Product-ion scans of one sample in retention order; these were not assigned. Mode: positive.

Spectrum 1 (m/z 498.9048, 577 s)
226.952(999);158.967(454);226.991(292);271.096(288);155.054(252);461.751(252);202.861(248);224.101(248);226.094(248);227.045(248);232.127(248);436.411(234);288.173(230);384.279(225);496.388(225);138.124(216);218.917(211);220.178(211);315.234(207);386.339(207);452.371(207);497.360(207);90.980(203);117.056(203);329.974(203);414.191(203);451.365(203);224.077(198);133.086(194);172.116(194);371.169(194);493.982(194);419.357(189);362.937(185);138.007(180);205.042(180)

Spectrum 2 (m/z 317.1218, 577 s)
317.122(999);90.974(416);245.151(262);213.102(226);315.128(208);287.138(200);271.116(164);275.217(160);241.869(157);145.068(153);259.097(153);302.136(150);230.063(146);244.150(142);80.949(139);184.888(124);299.133(124);148.934(117);215.141(77);278.170(18)

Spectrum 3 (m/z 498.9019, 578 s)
226.952(999);158.964(488);497.346(410);221.140(333);232.070(310);90.977(287);368.202(287);172.108(283);455.467(274);254.154(255);326.915(246);119.083(237);252.860(237);184.888(228);496.256(228);297.084(219);206.048(210);455.348(210);300.903(205);461.820(205);247.945(201);175.026(192);451.386(192);294.939(187);456.373(187);497.388(187);388.919(178);405.205(178);175.964(169);182.971(169);290.100(169);438.166(169);232.900(164);322.851(164);497.222(164);342.872(160)

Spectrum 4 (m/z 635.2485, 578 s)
635.241(999);549.274(434);226.948(357);430.919(357);238.913(330);483.194(298);633.410(289);322.151(280);471.375(280);237.042(276);446.903(240);575.368(240);632.663(240);470.357(235);592.245(235);225.084(226);242.943(226);107.967(221);216.922(221);448.181(221);518.807(221);607.239(221);545.042(217);362.850(212);489.200(208);332.862(203);449.180(203);188.029(199);347.934(199);362.934(199);454.081(199);504.046(199);615.503(199);512.891(194);240.998(185);291.229(185)

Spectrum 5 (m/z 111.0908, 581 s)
111.091(999);88.001(444)

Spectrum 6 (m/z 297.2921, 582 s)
297.290(999);184.892(162);239.156(131);174.123(92);97.099(90);240.144(90);226.958(85);253.226(83);214.119(80);254.281(78);195.137(74);150.103(73);233.890(71);258.170(71);161.020(69);202.903(69);252.850(67);239.094(66);252.882(64);185.887(62);220.104(55);229.003(52);270.298(38);81.045(36);294.813(36);227.957(17)

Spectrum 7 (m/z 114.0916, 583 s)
114.091(999);97.044(50)

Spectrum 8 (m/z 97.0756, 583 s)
97.075(999);93.174(403)

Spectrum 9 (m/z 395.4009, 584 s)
395.398(999);393.377(839);226.954(730);378.335(544);228.945(403);158.967(391);322.358(371);332.326(371);357.156(371);176.093(333);147.117(327);379.307(327);143.113(314);133.084(307);133.985(307);195.115(295);323.144(295);377.326(288);350.346(282);393.315(282);184.210(275);376.348(275);200.951(269);210.137(269);338.033(263);351.335(263);193.021(256);249.253(256);349.322(256);364.260(256);269.260(250);291.300(250);377.044(250);231.153(243);393.216(243);132.990(230)

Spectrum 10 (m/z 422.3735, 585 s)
226.955(999);216.927(654);422.374(630);350.334(490);218.921(448);193.074(430);316.319(388);109.098(369);173.135(369);378.412(357);90.979(339);178.154(333);200.031(333);393.352(327);351.361(321);376.315(321);405.381(309);158.961(303);297.989(297);340.351(291);253.198(285);224.074(266);255.246(266);212.082(260);363.339(260);155.146(254);252.237(248);291.877(242);352.899(236);148.956(224);315.298(224);394.131(218);408.336(218);420.264(218);270.985(212);361.254(212)

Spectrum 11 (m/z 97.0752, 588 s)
97.075(999);82.065(34)

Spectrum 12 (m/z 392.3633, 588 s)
392.361(999);349.355(734);387.704(652);133.089(642);158.963(612);267.218(551);306.266(530);377.328(489);334.162(459);378.366(459);120.987(448);295.055(438);153.161(428);273.071(428);363.354(428);182.098(418);255.055(418);348.988(408);348.294(397);350.359(367);334.195(326);226.954(316);256.028(306);191.035(255);140.136(245);224.077(245);158.182(224);378.053(112)

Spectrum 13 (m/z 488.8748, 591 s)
226.951(999);216.924(589);158.958(410);90.974(359);210.068(302);487.372(292);271.119(282);200.923(271);418.234(271);141.162(266);285.933(266);461.222(266);162.910(256);376.909(256);446.764(256);353.979(241);486.395(236);401.196(230);325.231(225);217.921(220);423.271(220);210.011(215);284.911(215);155.049(205);230.096(205);353.261(205);431.359(195);220.178(190);226.982(190);284.936(190);206.079(184);224.074(184);444.339(184);113.134(179);424.122(179);210.117(164)

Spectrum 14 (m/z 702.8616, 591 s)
226.956(999);346.052(370);555.873(283);218.920(279);420.898(262);194.979(258);498.859(254);396.757(241);173.177(233);364.906(233);352.910(225);515.858(216);640.855(216);303.142(212);394.325(212);395.210(212);294.932(200);216.922(196);243.942(196);435.170(196);604.245(196);319.118(191);382.025(191);391.365(191);362.928(187);316.871(183);350.346(183);566.896(179);576.756(179);656.476(179);613.467(175);574.858(171);637.262(171);166.097(162);430.913(162);436.852(162)

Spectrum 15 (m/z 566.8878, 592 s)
226.950(999);430.918(750);362.922(650);124.088(423);158.964(334);228.954(252);123.098(241);167.003(230);80.945(223);148.982(215);229.009(215);242.928(215);294.939(215);158.993(208);327.339(208);489.903(208);176.968(197);564.404(189);218.926(182);434.376(182);518.019(182);524.005(182);453.035(178);565.243(178);124.046(175);227.957(175);252.879(171);383.064(171);430.286(167);534.359(167);136.071(163);293.102(163);135.002(160);184.111(160);226.988(160);452.883(160)

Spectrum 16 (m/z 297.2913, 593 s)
297.290(999);226.954(121);244.166(119);83.085(117);252.917(111);183.149(107);159.964(106);264.702(106);255.284(102);158.965(100);253.230(100);265.285(94);242.033(92);217.097(88);231.080(82);97.099(78);230.087(78);175.095(72);206.916(72);254.277(72);269.175(68);109.997(61);268.018(61);184.891(51);295.282(37);108.950(35)

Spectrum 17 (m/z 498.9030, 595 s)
226.953(999);158.964(459);90.977(413);362.930(361);496.797(138);227.957(128);430.919(111);180.182(109);296.947(97);462.200(97);162.945(95);294.939(90);309.153(89);239.116(87);226.088(82);363.935(78);497.329(78);295.009(77);351.328(77);113.062(75);329.249(75);456.210(73);196.149(72);228.961(72);359.013(72);480.292(72);297.114(70);410.279(68);496.296(68);317.164(65);496.247(63);123.117(61);482.333(58);116.084(56);479.396(56);307.907(55)

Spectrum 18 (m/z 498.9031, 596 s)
226.952(999);158.963(288);362.928(216);90.977(152);294.941(84);89.063(81);454.204(60);496.172(60);246.005(58);225.201(57);475.402(57);227.954(56);283.280(55);363.930(55);370.901(54);213.117(53);252.888(53);227.993(52);346.186(51);363.123(51);211.052(50);357.921(50);497.253(47);224.076(44);497.377(44);270.887(43);401.216(43);496.211(43);160.962(42);430.101(42);287.219(41);360.918(41);391.200(41);361.246(39);214.119(38);365.092(38)

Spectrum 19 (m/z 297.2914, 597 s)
297.294(999);90.974(258);108.101(206);238.909(190);188.092(187);151.086(174);175.108(161);184.898(148);187.109(145);254.268(145);133.978(135);233.909(135);252.901(135);225.159(132);254.928(132);255.138(129);280.253(129);163.123(122);123.111(119);169.976(119);110.107(116);273.873(116);275.956(116);251.048(113);252.945(110);155.054(103);179.079(93);238.118(93);225.081(90);252.860(87);276.234(74);242.878(71);258.138(55);241.832(42);157.872(16)

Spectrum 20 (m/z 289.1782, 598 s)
166.097(999);124.088(893);165.115(349);289.176(279);166.132(242);123.062(235);215.976(220);125.077(209);145.075(202);189.120(202);190.105(198);166.054(184);282.909(184);122.102(176);133.070(173);148.088(173);280.074(169);265.081(165);90.976(162);256.149(162);220.939(158);254.900(158);125.106(154);241.971(154);256.200(154);247.142(147);176.901(143);190.143(143);192.880(143);258.058(136);206.136(132);272.158(132);187.095(129);256.066(125);203.133(121);247.905(121)

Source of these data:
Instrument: maXis
Run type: blank
Method: C18 reversed-phase, positive mode, maXis
Project: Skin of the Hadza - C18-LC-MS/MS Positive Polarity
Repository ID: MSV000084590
